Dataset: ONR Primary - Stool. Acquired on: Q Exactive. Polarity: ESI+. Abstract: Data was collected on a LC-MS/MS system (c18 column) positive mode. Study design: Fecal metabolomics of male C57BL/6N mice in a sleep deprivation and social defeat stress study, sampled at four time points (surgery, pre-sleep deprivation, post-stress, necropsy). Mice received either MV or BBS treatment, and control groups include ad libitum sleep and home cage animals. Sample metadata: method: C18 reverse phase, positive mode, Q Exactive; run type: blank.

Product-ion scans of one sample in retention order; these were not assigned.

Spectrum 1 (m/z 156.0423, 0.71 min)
mz,intensity
56.965,3
65.074,2
72.937,38
74.097,17
79.053,2
86.933,2
90.948,20
96.938,5
102.948,4
113.964,55
114.965,4
115.964,18
130.063,16
131.974,20
140.951,4
156.042,100

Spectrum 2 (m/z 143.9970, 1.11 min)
mz,intensity
78.997,4
84.960,100
97.008,13
102.970,16
120.024,35
120.981,5
122.019,56

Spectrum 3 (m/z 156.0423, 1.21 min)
mz,intensity
56.965,8
65.011,2
72.937,51
73.938,4
74.097,13
74.938,4
90.948,18
92.948,2
102.948,4
108.958,2
112.052,3
113.964,62
114.966,13
115.964,19
130.063,12
131.974,20
132.959,4
132.976,3
133.975,2
140.951,3
142.967,3
156.042,100

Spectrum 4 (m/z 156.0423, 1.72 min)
mz,intensity
56.965,5
58.066,2
72.937,53
73.938,5
74.097,15
74.938,5
90.948,19
91.948,4
102.948,4
108.959,3
112.052,4
113.964,57
114.965,5
115.964,15
130.063,12
131.974,27
132.958,4
132.977,3
133.975,6
152.909,3
156.042,100

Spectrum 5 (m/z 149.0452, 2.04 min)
mz,intensity
107.086,30
121.028,35
121.065,25
121.076,25
121.101,22
125.961,25
130.029,28
149.045,100

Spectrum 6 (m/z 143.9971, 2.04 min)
mz,intensity
60.958,2
62.930,2
78.997,4
79.018,12
84.960,68
97.008,14
102.970,10
104.009,2
120.024,42
121.966,19
122.019,100

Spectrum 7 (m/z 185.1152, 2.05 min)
mz,intensity
61.011,7
70.082,4
79.021,6
83.045,4
84.960,100
102.970,8
143.997,12
162.007,10
163.115,9
185.115,60

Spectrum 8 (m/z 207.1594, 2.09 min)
mz,intensity
66.010,2
84.960,100
85.001,2
102.970,17
109.858,2
115.964,4
120.981,3
122.151,2
125.986,16
143.997,20
148.087,3
149.060,4
165.114,11
166.097,3

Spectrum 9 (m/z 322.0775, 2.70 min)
mz,intensity
91.057,3
248.040,2
281.050,11
283.029,20
299.061,100
300.061,10

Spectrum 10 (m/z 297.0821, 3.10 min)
mz,intensity
87.959,25
148.890,29
153.004,25
153.827,27
226.264,24
266.998,40
279.294,25
281.051,26
283.031,100

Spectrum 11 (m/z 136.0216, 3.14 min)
mz,intensity
70.942,3
94.066,3
115.123,3
136.022,100

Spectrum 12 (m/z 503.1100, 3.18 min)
mz,intensity
73.047,17
91.057,31
149.045,21
167.056,50
239.094,11
268.184,2
281.052,11
283.030,14
299.061,100
300.063,5
344.976,18
359.030,4
404.094,3
415.035,6
427.384,3
